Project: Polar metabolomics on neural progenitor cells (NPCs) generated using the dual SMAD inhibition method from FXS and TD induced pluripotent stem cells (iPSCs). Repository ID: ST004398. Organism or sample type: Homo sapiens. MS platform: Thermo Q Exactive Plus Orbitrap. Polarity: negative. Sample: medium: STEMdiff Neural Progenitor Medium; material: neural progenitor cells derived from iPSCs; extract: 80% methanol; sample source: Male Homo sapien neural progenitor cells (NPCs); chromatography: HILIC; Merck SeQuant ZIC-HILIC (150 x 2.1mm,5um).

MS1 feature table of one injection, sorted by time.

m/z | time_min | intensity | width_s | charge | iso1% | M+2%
390.886 | 7.50 | 2.0e5 | 14 | - | - | -
338.895 | 7.50 | 1.6e5 | 14 | - | - | -
284.775 | 7.50 | 1.6e5 | 13 | - | - | -
241.965 | 7.50 | 1.2e5 | 9 | - | - | -
269.014 | 7.50 | 2.2e5 | 10 | - | - | -
246.057 | 7.52 | 8.0e5 | 13 | - | - | -
152.883 | 7.52 | 5.7e5 | 17 | - | - | -
258.100 | 7.52 | 2.3e5 | 9 | - | - | -
234.099 | 7.52 | 2.2e5 | 10 | - | - | -
100.003 | 7.52 | 2.1e5 | 34 | - | - | -
348.087 | 7.52 | 2.1e5 | 14 | - | - | -
284.126 | 7.52 | 1.8e5 | 11 | - | - | -
307.080 | 7.52 | 1.7e5 | 13 | - | - | -
221.067 | 7.52 | 1.6e5 | 13 | - | - | -
243.065 | 7.52 | 1.6e5 | 13 | - | - | -
370.869 | 7.52 | 1.5e5 | 11 | - | - | -
306.111 | 7.52 | 1.5e5 | 6 | - | - | -
222.078 | 7.52 | 1.4e5 | 6 | - | - | -
245.079 | 7.52 | 1.4e5 | 14 | - | - | -
112.998 | 7.52 | 1.4e5 | 6 | - | - | -
223.083 | 7.52 | 1.3e5 | 4 | - | - | -
187.098 | 7.52 | 1.3e5 | 7 | - | - | -
310.902 | 7.52 | 3.3e5 | 13 | - | - | -
78.958 | 7.54 | 9.5e5 | 13 | - | - | -
144.869 | 7.54 | 9.5e5 | 10 | - | - | -
197.957 | 7.54 | 9.3e5 | 11 | - | - | -
146.866 | 7.54 | 9.3e5 | 13 | - | - | -
169.097 | 7.54 | 5.2e5 | 11 | - | - | -
199.953 | 7.54 | 4.1e5 | 10 | - | - | -
174.946 | 7.54 | 4.1e5 | 13 | - | - | -
259.921 | 7.54 | 3.8e5 | 13 | 1 | 13 | -
145.013 | 7.54 | 3.7e5 | 26 | - | - | -
440.873 | 7.54 | 3.6e5 | 13 | 1 | 34 | 29
154.946 | 7.54 | 3.5e5 | 14 | - | - | -
148.863 | 7.54 | 3.2e5 | 11 | - | - | -
206.072 | 7.54 | 3.0e5 | 13 | - | - | -
236.928 | 7.54 | 2.7e5 | 10 | - | - | -
260.918 | 7.54 | 2.4e5 | 13 | - | - | -
292.892 | 7.54 | 2.3e5 | 12 | - | - | -
233.934 | 7.54 | 1.8e5 | 9 | - | - | -
286.880 | 7.54 | 1.4e5 | 10 | - | - | -
346.879 | 7.54 | 1.3e5 | 10 | - | - | -
301.932 | 7.54 | 1.2e5 | 10 | - | - | -
380.906 | 7.55 | 4.3e5 | 10 | 1 | 28 | 14
275.935 | 7.55 | 3.9e5 | 13 | - | - | -
253.942 | 7.55 | 2.6e5 | 10 | - | - | -
434.893 | 7.55 | 1.9e5 | 14 | 1 | 41 | 47
278.938 | 7.55 | 1.6e5 | 10 | - | - | -
242.961 | 7.55 | 1.6e5 | 10 | - | - | -
311.912 | 7.57 | 1.0e6 | 14 | - | - | -
329.923 | 7.57 | 1.0e6 | 14 | - | - | -
220.048 | 7.57 | 6.8e5 | 17 | - | - | -
217.083 | 7.57 | 6.3e5 | 11 | - | - | -
254.939 | 7.57 | 6.2e5 | 10 | - | - | -
257.925 | 7.57 | 6.1e5 | 11 | - | - | -
132.945 | 7.57 | 5.9e5 | 10 | - | - | -
234.931 | 7.57 | 5.7e5 | 9 | - | - | -
399.144 | 7.57 | 5.6e5 | 9 | 1 | 16 | -
251.945 | 7.57 | 4.4e5 | 8 | - | - | -
108.901 | 7.57 | 3.7e5 | 14 | - | - | -
315.905 | 7.57 | 3.4e5 | 12 | - | - | -
337.898 | 7.57 | 2.9e5 | 15 | - | - | -
277.931 | 7.57 | 2.8e5 | 13 | - | - | -
344.110 | 7.57 | 2.6e5 | 6 | - | - | -
396.865 | 7.57 | 2.5e5 | 12 | 1 | 34 | -
239.115 | 7.57 | 2.5e5 | 6 | - | - | -
302.928 | 7.57 | 2.3e5 | 9 | - | - | -
134.942 | 7.57 | 2.1e5 | 9 | - | - | -
377.086 | 7.57 | 1.8e5 | 14 | - | - | -
220.101 | 7.57 | 1.8e5 | 7 | - | - | -
348.888 | 7.57 | 1.7e5 | 9 | - | - | -
278.929 | 7.57 | 1.7e5 | 14 | - | - | -
439.876 | 7.57 | 1.6e5 | 11 | - | - | -
334.913 | 7.57 | 1.5e5 | 14 | - | - | -
347.103 | 7.57 | 1.4e5 | 9 | - | - | -
235.931 | 7.57 | 1.3e5 | 7 | - | - | -
392.883 | 7.57 | 1.3e5 | 11 | - | - | -
346.891 | 7.57 | 3.5e5 | 10 | - | - | -
234.002 | 7.59 | 1.1e6 | 7 | 1 | 14 | 64
130.050 | 7.59 | 9.1e5 | 10 | - | - | -
245.125 | 7.59 | 6.8e5 | 7 | 1 | 8 | -
279.034 | 7.59 | 6.2e5 | 7 | - | - | -
358.008 | 7.59 | 5.8e5 | 6 | 1 | 20 | -
287.912 | 7.59 | 5.4e5 | 16 | - | - | -
211.931 | 7.59 | 5.0e5 | 19 | - | - | -
177.053 | 7.59 | 3.7e5 | 7 | - | - | -
233.924 | 7.59 | 3.6e5 | 15 | - | - | -
364.889 | 7.59 | 3.2e5 | 14 | 1 | 26 | 62
335.902 | 7.59 | 3.1e5 | 14 | - | - | -
321.049 | 7.59 | 2.9e5 | 7 | - | - | -
231.099 | 7.59 | 2.6e5 | 10 | - | - | -
316.902 | 7.59 | 2.2e5 | 11 | - | - | -
379.909 | 7.59 | 2.2e5 | 10 | - | - | -
134.864 | 7.59 | 2.1e5 | 27 | - | - | -
286.070 | 7.59 | 1.9e5 | 7 | - | - | -
259.095 | 7.59 | 1.8e5 | 20 | - | - | -
357.011 | 7.59 | 1.7e5 | 7 | - | - | -
244.023 | 7.59 | 1.7e5 | 7 | - | - | -
252.066 | 7.59 | 1.7e5 | 13 | - | - | -
226.085 | 7.59 | 1.6e5 | 10 | - | - | -
97.106 | 7.59 | 1.6e5 | 7 | - | - | -
270.899 | 7.59 | 1.5e5 | 7 | - | - | -
285.111 | 7.59 | 1.5e5 | 7 | - | - | -
256.095 | 7.59 | 1.4e5 | 11 | - | - | -
290.906 | 7.59 | 1.4e5 | 16 | - | - | -
262.784 | 7.59 | 1.3e5 | 11 | - | - | -
235.074 | 7.59 | 1.2e5 | 4 | - | - | -
378.098 | 7.60 | 1.0e6 | 11 | 1 | 16 | -
464.981 | 7.60 | 1.8e5 | 6 | - | - | -
343.051 | 7.60 | 1.4e5 | 13 | - | - | -
282.034 | 7.61 | 9.6e5 | 6 | - | - | -
196.062 | 7.61 | 5.0e5 | 13 | - | - | -
360.011 | 7.61 | 4.7e5 | 5 | - | - | -
102.018 | 7.61 | 4.6e5 | 21 | - | - | -
230.104 | 7.61 | 4.5e5 | 11 | - | - | -
199.062 | 7.61 | 4.5e5 | 4 | - | - | -
328.169 | 7.61 | 4.0e5 | 11 | 1 | 19 | 38
129.038 | 7.61 | 3.8e5 | 24 | - | - | -
155.035 | 7.61 | 3.8e5 | 6 | - | - | -
199.073 | 7.61 | 3.2e5 | 13 | - | - | -
239.077 | 7.61 | 3.1e5 | 6 | - | - | -
190.061 | 7.61 | 3.1e5 | 13 | - | - | -
104.024 | 7.61 | 3.0e5 | 16 | - | - | -
172.051 | 7.61 | 2.9e5 | 26 | - | - | -
241.029 | 7.61 | 2.8e5 | 4 | - | - | -
358.126 | 7.61 | 2.8e5 | 7 | - | - | -
268.902 | 7.61 | 2.7e5 | 17 | - | - | -
219.088 | 7.61 | 2.6e5 | 11 | - | - | -
187.073 | 7.61 | 2.6e5 | 9 | - | - | -
162.030 | 7.61 | 2.5e5 | 30 | - | - | -
207.088 | 7.61 | 2.4e5 | 20 | - | - | -
201.089 | 7.61 | 2.3e5 | 13 | - | - | -
229.049 | 7.61 | 2.2e5 | 4 | - | - | -
249.089 | 7.61 | 2.2e5 | 7 | - | - | -
123.030 | 7.61 | 2.2e5 | 21 | - | - | -
206.030 | 7.61 | 2.1e5 | 9 | - | - | -
118.003 | 7.61 | 2.1e5 | 13 | - | - | -
438.985 | 7.61 | 2.1e5 | 7 | - | - | -
212.057 | 7.61 | 2.1e5 | 11 | - | - | -
126.030 | 7.61 | 2.1e5 | 28 | - | - | -
97.003 | 7.61 | 1.9e5 | 26 | - | - | -
180.041 | 7.61 | 1.7e5 | 14 | - | - | -
155.045 | 7.61 | 1.7e5 | 16 | - | - | -
140.034 | 7.61 | 1.7e5 | 7 | - | - | -
195.044 | 7.61 | 1.6e5 | 7 | - | - | -
80.024 | 7.61 | 1.5e5 | 7 | - | - | -
279.100 | 7.61 | 1.5e5 | 7 | - | - | -
139.014 | 7.61 | 1.5e5 | 16 | - | - | -
296.015 | 7.61 | 1.5e5 | 7 | - | - | -
236.078 | 7.61 | 1.3e5 | 9 | - | - | -
413.059 | 7.61 | 1.2e5 | 6 | - | - | -
387.004 | 7.61 | 1.2e5 | 6 | - | - | -
265.085 | 7.61 | 1.2e5 | 9 | - | - | -
318.010 | 7.62 | 9.2e5 | 6 | - | - | -
396.115 | 7.62 | 1.9e5 | 7 | 1 | 14 | -
412.073 | 7.62 | 1.9e5 | 6 | - | - | -
396.984 | 7.62 | 1.3e5 | 6 | - | - | -
315.953 | 7.62 | 1.2e5 | 7 | - | - | -
473.095 | 7.62 | 1.2e5 | 9 | - | - | -
375.102 | 7.64 | 1.1e6 | 5 | 1 | 13 | -
117.018 | 7.64 | 8.9e5 | 23 | - | - | -
111.007 | 7.64 | 8.0e5 | 55 | - | - | -
293.176 | 7.64 | 7.6e5 | 12 | 1 | 19 | -
237.124 | 7.64 | 7.0e5 | 34 | 1 | 17 | -
255.997 | 7.64 | 6.4e5 | 7 | 1 | 9 | 36
397.084 | 7.64 | 5.9e5 | 6 | 1 | 15 | -
236.012 | 7.64 | 5.4e5 | 7 | - | - | -
192.066 | 7.64 | 4.1e5 | 26 | - | - | -
88.003 | 7.64 | 4.1e5 | 16 | - | - | -
105.018 | 7.64 | 3.2e5 | 23 | - | - | -
366.121 | 7.64 | 3.1e5 | 9 | 1 | 14 | 38
419.066 | 7.64 | 2.9e5 | 5 | - | - | -
84.019 | 7.64 | 2.9e5 | 16 | - | - | -
146.045 | 7.64 | 2.4e5 | 11 | - | - | -
84.027 | 7.64 | 2.1e5 | 31 | - | - | -
141.029 | 7.64 | 2.1e5 | 24 | - | - | -
313.956 | 7.64 | 2.0e5 | 7 | - | - | -
291.961 | 7.64 | 1.9e5 | 6 | - | - | -
293.959 | 7.64 | 1.8e5 | 6 | - | - | -
471.079 | 7.64 | 1.7e5 | 6 | - | - | -
80.915 | 7.64 | 1.6e5 | 6 | - | - | -
225.054 | 7.64 | 1.6e5 | 8 | - | - | -
271.971 | 7.64 | 1.4e5 | 7 | - | - | -
363.110 | 7.64 | 4.5e5 | 7 | - | - | -
397.071 | 7.64 | 2.2e5 | 6 | 1 | 28 | -
375.090 | 7.64 | 1.6e5 | 7 | - | - | -
142.050 | 7.66 | 5.7e5 | 34 | - | - | -
116.034 | 7.66 | 4.9e5 | 62 | - | - | -
369.121 | 7.66 | 3.8e5 | 8 | 1 | 19 | -
112.984 | 7.66 | 3.8e5 | 40 | - | - | -
169.833 | 7.66 | 3.0e5 | 9 | - | - | -
167.836 | 7.66 | 2.7e5 | 27 | - | - | -
195.810 | 7.69 | 4.0e5 | 7 | - | - | -
149.054 | 7.69 | 2.6e5 | 21 | - | - | -
167.057 | 7.69 | 2.4e5 | 24 | - | - | -
182.056 | 7.69 | 2.2e5 | 21 | - | - | -
199.804 | 7.69 | 2.0e5 | 6 | - | - | -
158.081 | 7.69 | 1.9e5 | 20 | - | - | -
134.046 | 7.69 | 1.8e5 | 34 | - | - | -
209.068 | 7.69 | 1.6e5 | 6 | - | - | -
